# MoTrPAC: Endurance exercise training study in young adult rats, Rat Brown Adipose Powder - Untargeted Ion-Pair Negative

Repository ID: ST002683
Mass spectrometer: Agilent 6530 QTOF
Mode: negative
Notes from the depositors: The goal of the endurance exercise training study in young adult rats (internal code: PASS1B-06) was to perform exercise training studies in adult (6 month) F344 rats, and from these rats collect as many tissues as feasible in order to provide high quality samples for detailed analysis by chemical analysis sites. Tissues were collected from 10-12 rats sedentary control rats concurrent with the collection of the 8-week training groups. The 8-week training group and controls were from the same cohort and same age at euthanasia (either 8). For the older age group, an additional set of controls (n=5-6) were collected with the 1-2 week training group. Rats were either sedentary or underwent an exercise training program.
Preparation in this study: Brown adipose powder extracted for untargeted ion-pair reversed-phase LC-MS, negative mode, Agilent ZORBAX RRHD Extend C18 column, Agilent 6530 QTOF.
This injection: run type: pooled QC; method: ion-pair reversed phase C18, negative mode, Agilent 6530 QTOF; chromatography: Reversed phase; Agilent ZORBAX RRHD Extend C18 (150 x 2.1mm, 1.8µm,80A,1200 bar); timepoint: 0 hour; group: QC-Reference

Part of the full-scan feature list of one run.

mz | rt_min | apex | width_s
735.396 | 14.68 | 2.6e3 | 4
1072.183 | 14.68 | 2.4e3 | 10
281.164 | 14.68 | 1.8e3 | 8
556.278 | 14.68 | 1.8e3 | 15
626.334 | 14.70 | 2.2e3 | 9
205.157 | 14.70 | 2.1e3 | 6
395.151 | 14.70 | 1.8e3 | 17
352.231 | 14.72 | 1.9e3 | 41
1128.011 | 14.72 | 1.9e3 | 11
529.279 | 14.73 | 6.2e3 | 5
472.330 | 14.73 | 2.5e3 | 7
1075.947 | 14.75 | 6.5e3 | 15
731.606 | 14.75 | 2.6e3 | 10
704.252 | 14.77 | 7.2e3 | 6
826.767 | 14.77 | 6.9e3 | 7
996.717 | 14.77 | 5.5e3 | 7
911.742 | 14.77 | 5.5e3 | 7
494.282 | 14.77 | 4.7e3 | 24
280.148 | 14.77 | 4.1e3 | 49
1081.691 | 14.77 | 3.9e3 | 6
485.268 | 14.77 | 2.6e3 | 6
868.042 | 14.77 | 2.5e3 | 6
497.304 | 14.77 | 2.3e3 | 10
667.607 | 14.80 | 2.4e3 | 16
283.257 | 14.80 | 2.2e3 | 8
953.022 | 14.80 | 2.0e3 | 11
829.296 | 14.82 | 4.3e3 | 10
981.020 | 14.82 | 3.3e3 | 164
914.275 | 14.82 | 3.0e3 | 11
1006.011 | 14.82 | 2.6e3 | 12
999.249 | 14.82 | 2.4e3 | 11
637.358 | 14.85 | 4.8e3 | 15
520.268 | 14.85 | 3.8e3 | 5
744.320 | 14.85 | 2.9e3 | 12
570.328 | 14.85 | 2.8e3 | 13
497.315 | 14.85 | 2.4e3 | 14
557.386 | 14.87 | 7.6e3 | 4
412.162 | 14.87 | 6.3e3 | 12
844.316 | 14.87 | 5.2e3 | 10
759.340 | 14.87 | 5.2e3 | 9
556.309 | 14.87 | 4.9e3 | 5
852.586 | 14.87 | 4.6e3 | 9
378.156 | 14.87 | 4.5e3 | 6
929.294 | 14.87 | 4.1e3 | 9
818.500 | 14.87 | 3.8e3 | 6
337.186 | 14.87 | 3.4e3 | 11
388.180 | 14.87 | 2.7e3 | 10
1099.248 | 14.87 | 2.6e3 | 9
780.527 | 14.87 | 2.6e3 | 9
492.165 | 14.87 | 2.5e3 | 9
415.353 | 14.87 | 2.5e3 | 8
1021.532 | 14.87 | 2.3e3 | 6
848.452 | 14.87 | 2.2e3 | 8
493.339 | 14.87 | 2.1e3 | 19
425.110 | 14.87 | 2.0e3 | 10
640.284 | 14.87 | 2.0e3 | 8
298.157 | 14.88 | 4.5e3 | 31
507.272 | 14.88 | 4.2e3 | 8
476.278 | 14.88 | 4.0e3 | 4
225.186 | 14.88 | 3.8e3 | 6
335.190 | 14.88 | 2.4e3 | 6
844.518 | 14.90 | 7.7e3 | 6
1005.006 | 14.90 | 7.2e3 | 16
666.299 | 14.90 | 6.6e3 | 6
132.923 | 14.90 | 5.3e3 | 30
751.277 | 14.90 | 4.1e3 | 6
1174.963 | 14.90 | 4.1e3 | 15
929.494 | 14.90 | 4.0e3 | 5
1183.223 | 14.90 | 3.8e3 | 10
659.343 | 14.90 | 3.6e3 | 11
836.254 | 14.90 | 3.3e3 | 5
1099.450 | 14.90 | 2.3e3 | 4
1014.471 | 14.90 | 2.0e3 | 5
98.955 | 14.90 | 1.9e3 | 11
1098.245 | 14.92 | 6.2e3 | 11
467.312 | 14.92 | 2.3e3 | 4
565.335 | 14.92 | 2.0e3 | 13
1013.268 | 14.93 | 6.8e3 | 12
435.212 | 14.93 | 4.2e3 | 5
367.216 | 14.93 | 3.5e3 | 5
675.359 | 14.93 | 3.4e3 | 9
760.339 | 14.93 | 2.7e3 | 9
1106.510 | 14.93 | 2.5e3 | 8
714.300 | 14.95 | 3.9e3 | 5
892.516 | 14.95 | 3.6e3 | 5
572.318 | 14.95 | 3.3e3 | 5
811.514 | 14.95 | 2.3e3 | 4
799.275 | 14.95 | 2.0e3 | 5
609.256 | 14.95 | 1.9e3 | 4
953.494 | 14.97 | 7.7e3 | 5
548.318 | 14.97 | 5.6e3 | 5
826.470 | 14.97 | 4.4e3 | 5
1123.449 | 14.97 | 3.9e3 | 5
411.244 | 14.97 | 2.8e3 | 4
1030.210 | 14.98 | 7.7e3 | 5
1148.653 | 14.98 | 6.4e3 | 4
670.234 | 14.98 | 5.2e3 | 6
1038.470 | 14.98 | 5.0e3 | 5
1115.187 | 14.98 | 4.7e3 | 6
687.324 | 14.98 | 4.5e3 | 5
755.212 | 14.98 | 4.2e3 | 5
840.188 | 14.98 | 3.4e3 | 5
1043.609 | 14.98 | 3.1e3 | 5
570.309 | 14.98 | 2.7e3 | 6
279.233 | 14.98 | 2.5e3 | 8
925.166 | 14.98 | 2.3e3 | 5
854.502 | 14.98 | 2.3e3 | 5
1010.145 | 14.98 | 2.0e3 | 5
1128.588 | 14.98 | 1.9e3 | 4
684.348 | 15.00 | 3.2e3 | 5
656.267 | 15.00 | 2.7e3 | 5
275.202 | 15.00 | 2.3e3 | 6
463.308 | 15.00 | 2.1e3 | 6
1124.654 | 15.02 | 7.4e3 | 5
540.332 | 15.02 | 3.5e3 | 6
572.302 | 15.02 | 3.2e3 | 5
929.495 | 15.02 | 2.6e3 | 7
1019.610 | 15.02 | 2.6e3 | 4
561.256 | 15.02 | 2.6e3 | 5
663.325 | 15.03 | 6.4e3 | 6
844.516 | 15.03 | 5.5e3 | 6
1047.487 | 15.03 | 2.2e3 | 6
1185.630 | 15.05 | 7.4e3 | 5
660.349 | 15.05 | 5.8e3 | 6
1176.163 | 15.05 | 5.4e3 | 7
830.500 | 15.05 | 3.0e3 | 6
504.310 | 15.05 | 3.0e3 | 5
943.510 | 15.07 | 4.3e3 | 6
349.206 | 15.07 | 4.0e3 | 6
1028.488 | 15.07 | 2.7e3 | 6
447.215 | 15.07 | 2.6e3 | 5
1113.466 | 15.07 | 2.6e3 | 6
1198.440 | 15.07 | 2.1e3 | 4
679.407 | 15.07 | 1.9e3 | 6
975.496 | 15.08 | 3.5e3 | 4
597.305 | 15.10 | 7.6e3 | 6
849.065 | 15.10 | 6.4e3 | 12
934.042 | 15.10 | 5.0e3 | 11
1019.021 | 15.10 | 4.3e3 | 11
421.204 | 15.10 | 3.6e3 | 10
1103.999 | 15.10 | 3.5e3 | 12
483.274 | 15.10 | 2.3e3 | 4
570.327 | 15.10 | 1.9e3 | 16
433.237 | 15.10 | 1.8e3 | 8
526.295 | 15.12 | 5.5e3 | 6
1188.977 | 15.12 | 3.1e3 | 11
628.361 | 15.12 | 3.0e3 | 4
680.113 | 15.12 | 2.6e3 | 13
271.228 | 15.12 | 2.4e3 | 7
680.365 | 15.13 | 4.3e3 | 5
452.278 | 15.13 | 3.4e3 | 5
850.320 | 15.13 | 1.8e3 | 5
982.210 | 15.15 | 6.6e3 | 6
573.423 | 15.15 | 5.9e3 | 6
1067.186 | 15.15 | 5.1e3 | 6
834.533 | 15.15 | 3.6e3 | 6
1152.164 | 15.15 | 3.5e3 | 6
569.322 | 15.15 | 2.8e3 | 6
352.245 | 15.15 | 2.6e3 | 13
765.341 | 15.15 | 2.1e3 | 6
919.510 | 15.15 | 1.9e3 | 7
473.231 | 15.17 | 3.0e3 | 5
457.400 | 15.17 | 2.6e3 | 5
367.231 | 15.18 | 5.8e3 | 13
607.261 | 15.18 | 3.5e3 | 5
595.135 | 15.18 | 2.8e3 | 12
868.063 | 15.18 | 2.8e3 | 14
765.090 | 15.18 | 1.8e3 | 12
509.289 | 15.20 | 5.4e3 | 5
239.202 | 15.20 | 4.9e3 | 9
303.199 | 15.20 | 2.4e3 | 5
231.943 | 15.22 | 6.8e3 | 16
368.237 | 15.22 | 2.5e3 | 12
1122.998 | 15.22 | 2.0e3 | 14
996.742 | 15.23 | 7.6e3 | 13
1081.720 | 15.23 | 6.3e3 | 12
604.361 | 15.23 | 6.2e3 | 5
546.301 | 15.23 | 5.4e3 | 5
719.274 | 15.23 | 5.1e3 | 5
1166.696 | 15.23 | 4.8e3 | 13
386.195 | 15.23 | 4.5e3 | 5
804.251 | 15.23 | 3.5e3 | 6
716.256 | 15.23 | 3.0e3 | 5
692.312 | 15.23 | 2.9e3 | 6
862.268 | 15.23 | 2.3e3 | 7
886.213 | 15.23 | 2.0e3 | 5
971.186 | 15.23 | 1.9e3 | 4
580.362 | 15.25 | 7.7e3 | 5
478.294 | 15.25 | 7.5e3 | 6
481.330 | 15.25 | 5.9e3 | 5
668.313 | 15.25 | 5.4e3 | 4
753.290 | 15.25 | 3.4e3 | 7
889.230 | 15.25 | 3.2e3 | 5
838.269 | 15.25 | 3.1e3 | 4
687.382 | 15.25 | 2.8e3 | 5
461.365 | 15.25 | 2.7e3 | 6
974.207 | 15.25 | 2.6e3 | 5
1059.182 | 15.25 | 2.3e3 | 5
801.234 | 15.25 | 2.3e3 | 4
1008.224 | 15.25 | 2.1e3 | 4
461.286 | 15.25 | 1.8e3 | 5
469.284 | 15.26 | 5.9e3 | 5
528.474 | 15.26 | 3.3e3 | 19
460.283 | 15.26 | 3.2e3 | 5
375.249 | 15.26 | 2.1e3 | 5
622.234 | 15.28 | 3.6e3 | 5
444.197 | 15.28 | 3.5e3 | 5
513.312 | 15.28 | 3.3e3 | 5
459.129 | 15.28 | 2.7e3 | 6
707.210 | 15.28 | 2.4e3 | 5
299.200 | 15.28 | 2.2e3 | 6
877.165 | 15.28 | 2.0e3 | 5
891.479 | 15.28 | 2.0e3 | 8
1022.669 | 15.28 | 1.9e3 | 4
947.609 | 15.30 | 6.9e3 | 5
537.256 | 15.30 | 5.9e3 | 5
806.501 | 15.30 | 4.5e3 | 8
1032.587 | 15.30 | 2.7e3 | 5
441.223 | 15.30 | 2.4e3 | 4
1023.485 | 15.30 | 2.2e3 | 11
857.526 | 15.30 | 2.0e3 | 4
534.281 | 15.30 | 1.9e3 | 4
1117.563 | 15.30 | 1.9e3 | 5
480.309 | 15.31 | 7.4e3 | 6
540.331 | 15.31 | 4.1e3 | 5
724.302 | 15.31 | 2.9e3 | 8
1134.657 | 15.31 | 2.2e3 | 4
792.485 | 15.31 | 1.8e3 | 8
381.247 | 15.33 | 5.2e3 | 14
353.216 | 15.33 | 4.6e3 | 7
820.516 | 15.33 | 3.6e3 | 8
721.326 | 15.33 | 3.4e3 | 8
530.303 | 15.33 | 2.3e3 | 8
281.248 | 15.35 | 4.7e3 | 9
1045.665 | 15.35 | 2.1e3 | 6
265.218 | 15.35 | 2.0e3 | 6
550.335 | 15.36 | 7.5e3 | 7
382.252 | 15.36 | 2.4e3 | 9
405.222 | 15.36 | 1.9e3 | 5
572.318 | 15.38 | 4.0e3 | 7
585.414 | 15.38 | 2.5e3 | 4
401.266 | 15.38 | 2.3e3 | 5
973.625 | 15.38 | 1.9e3 | 6
563.271 | 15.40 | 7.3e3 | 6
1078.669 | 15.40 | 5.9e3 | 6
363.221 | 15.40 | 2.8e3 | 5
437.291 | 15.41 | 6.5e3 | 5
648.248 | 15.41 | 4.2e3 | 6
733.227 | 15.41 | 3.4e3 | 6
1163.645 | 15.41 | 3.4e3 | 6
662.366 | 15.41 | 3.1e3 | 7
818.204 | 15.41 | 2.7e3 | 6
283.264 | 15.41 | 2.6e3 | 39
903.182 | 15.41 | 2.2e3 | 6
601.341 | 15.41 | 2.1e3 | 6
999.643 | 15.41 | 2.0e3 | 4
425.307 | 15.41 | 1.8e3 | 4
528.311 | 15.43 | 4.8e3 | 6
665.340 | 15.43 | 3.8e3 | 7
1104.684 | 15.43 | 3.3e3 | 6
1189.658 | 15.43 | 2.5e3 | 4
435.252 | 15.43 | 2.2e3 | 7
1093.202 | 15.45 | 6.7e3 | 8
1178.178 | 15.45 | 5.6e3 | 7
774.566 | 15.45 | 5.0e3 | 5
633.352 | 15.45 | 3.9e3 | 6
435.129 | 15.45 | 3.5e3 | 5
748.548 | 15.45 | 2.2e3 | 4
729.384 | 15.45 | 2.2e3 | 6
507.442 | 15.46 | 4.5e3 | 5
848.580 | 15.46 | 4.0e3 | 5
457.400 | 15.46 | 2.8e3 | 6
420.198 | 15.46 | 2.7e3 | 8
417.223 | 15.46 | 2.4e3 | 7
509.147 | 15.48 | 3.8e3 | 4
677.456 | 15.48 | 3.2e3 | 4
315.233 | 15.48 | 2.8e3 | 4
494.215 | 15.48 | 2.0e3 | 8
736.057 | 15.50 | 3.0e3 | 32
497.187 | 15.50 | 1.9e3 | 4
439.274 | 15.51 | 7.0e3 | 5
939.231 | 15.53 | 5.6e3 | 6
494.300 | 15.53 | 5.2e3 | 95
1024.209 | 15.53 | 4.9e3 | 5
681.324 | 15.53 | 3.2e3 | 4
1194.164 | 15.53 | 2.6e3 | 6
526.459 | 15.53 | 2.1e3 | 13
98.955 | 15.53 | 1.9e3 | 27
606.238 | 15.55 | 7.3e3 | 6
691.216 | 15.55 | 6.9e3 | 5
483.300 | 15.55 | 5.1e3 | 6
946.147 | 15.55 | 4.0e3 | 5
1109.186 | 15.55 | 3.5e3 | 5
1031.126 | 15.55 | 3.0e3 | 6
529.433 | 15.55 | 2.6e3 | 5
568.357 | 15.55 | 2.4e3 | 12
654.363 | 15.55 | 2.2e3 | 5
1116.106 | 15.55 | 2.1e3 | 6
518.286 | 15.55 | 2.1e3 | 5
499.278 | 15.55 | 1.8e3 | 6
776.195 | 15.56 | 4.7e3 | 7
861.171 | 15.56 | 4.5e3 | 5
538.350 | 15.56 | 3.7e3 | 7
527.328 | 15.56 | 3.5e3 | 6
401.338 | 15.56 | 2.0e3 | 6
470.214 | 15.58 | 6.2e3 | 5
485.144 | 15.58 | 5.4e3 | 6
467.240 | 15.58 | 4.5e3 | 6
487.141 | 15.58 | 3.3e3 | 4
482.171 | 15.58 | 2.6e3 | 5
798.564 | 15.58 | 2.2e3 | 5
714.433 | 15.58 | 2.1e3 | 4
615.380 | 15.58 | 1.9e3 | 5
737.488 | 15.60 | 5.7e3 | 5
609.351 | 15.60 | 5.4e3 | 6
558.262 | 15.60 | 3.2e3 | 4
395.261 | 15.60 | 2.4e3 | 15
623.416 | 15.60 | 2.3e3 | 6
643.239 | 15.60 | 2.0e3 | 4
305.023 | 15.60 | 1.9e3 | 47
609.276 | 15.61 | 7.6e3 | 5
631.259 | 15.61 | 4.0e3 | 6
801.215 | 15.61 | 3.1e3 | 6
520.313 | 15.61 | 2.5e3 | 8
1056.148 | 15.61 | 2.3e3 | 4
716.237 | 15.63 | 3.9e3 | 6
475.245 | 15.63 | 2.6e3 | 6
886.193 | 15.63 | 2.5e3 | 6
971.170 | 15.63 | 2.2e3 | 6
466.297 | 15.63 | 2.2e3 | 7
546.282 | 15.63 | 2.2e3 | 9
457.318 | 15.63 | 1.9e3 | 6
826.269 | 15.65 | 5.5e3 | 5
717.234 | 15.65 | 4.7e3 | 7
656.314 | 15.65 | 4.3e3 | 7
802.212 | 15.65 | 4.2e3 | 6
972.163 | 15.65 | 3.1e3 | 6
741.292 | 15.65 | 2.8e3 | 10
1081.202 | 15.65 | 2.7e3 | 7
1166.178 | 15.65 | 2.2e3 | 6
996.224 | 15.65 | 2.2e3 | 9
1142.121 | 15.65 | 2.1e3 | 6
547.277 | 15.66 | 6.0e3 | 6
632.256 | 15.66 | 5.5e3 | 6
788.583 | 15.66 | 5.3e3 | 5
609.527 | 15.66 | 5.0e3 | 7
748.435 | 15.66 | 4.8e3 | 5
887.187 | 15.66 | 3.5e3 | 7
911.248 | 15.66 | 3.4e3 | 6
774.567 | 15.66 | 3.3e3 | 6
525.242 | 15.66 | 2.2e3 | 5
534.166 | 15.66 | 2.1e3 | 5
745.462 | 15.66 | 1.9e3 | 4
422.177 | 15.66 | 1.9e3 | 4
531.191 | 15.68 | 4.0e3 | 6
528.217 | 15.68 | 3.5e3 | 6
595.320 | 15.68 | 2.4e3 | 5
965.679 | 15.68 | 2.3e3 | 5
751.412 | 15.68 | 2.2e3 | 4
678.392 | 15.68 | 2.1e3 | 7
947.864 | 15.68 | 2.1e3 | 6
379.159 | 15.68 | 2.0e3 | 6
1122.997 | 15.70 | 3.7e3 | 32
995.971 | 15.70 | 2.4e3 | 7
1005.004 | 15.70 | 1.9e3 | 31
868.064 | 15.71 | 4.3e3 | 31
458.170 | 15.71 | 2.1e3 | 9
920.027 | 15.71 | 2.0e3 | 36
416.283 | 15.71 | 1.9e3 | 4
631.471 | 15.73 | 6.5e3 | 4
580.117 | 15.73 | 2.7e3 | 38
1039.231 | 15.73 | 1.9e3 | 19
681.487 | 15.75 | 3.1e3 | 4
628.319 | 15.75 | 2.6e3 | 6
511.159 | 15.75 | 2.6e3 | 5
384.311 | 15.75 | 2.3e3 | 6
480.310 | 15.76 | 6.5e3 | 7
540.366 | 15.76 | 4.3e3 | 7
798.274 | 15.76 | 2.6e3 | 6
450.297 | 15.76 | 2.4e3 | 7
387.287 | 15.76 | 2.3e3 | 5
621.334 | 15.76 | 2.2e3 | 5
1124.209 | 15.76 | 2.0e3 | 21
852.611 | 15.76 | 2.0e3 | 4
496.231 | 15.76 | 1.9e3 | 5
1095.217 | 15.78 | 7.5e3 | 7
664.385 | 15.78 | 2.2e3 | 11
713.297 | 15.78 | 2.0e3 | 7
1180.195 | 15.80 | 6.6e3 | 6
667.355 | 15.80 | 2.6e3 | 6
352.210 | 15.81 | 2.5e3 | 6
349.236 | 15.81 | 2.4e3 | 8
62.990 | 15.83 | 2.1e3 | 14
566.382 | 15.85 | 3.1e3 | 9
317.248 | 15.85 | 3.0e3 | 5
821.034 | 15.86 | 2.8e3 | 32
382.131 | 15.86 | 2.2e3 | 37
548.344 | 15.86 | 1.8e3 | 6
569.358 | 15.88 | 7.7e3 | 8
250.145 | 15.88 | 4.7e3 | 6
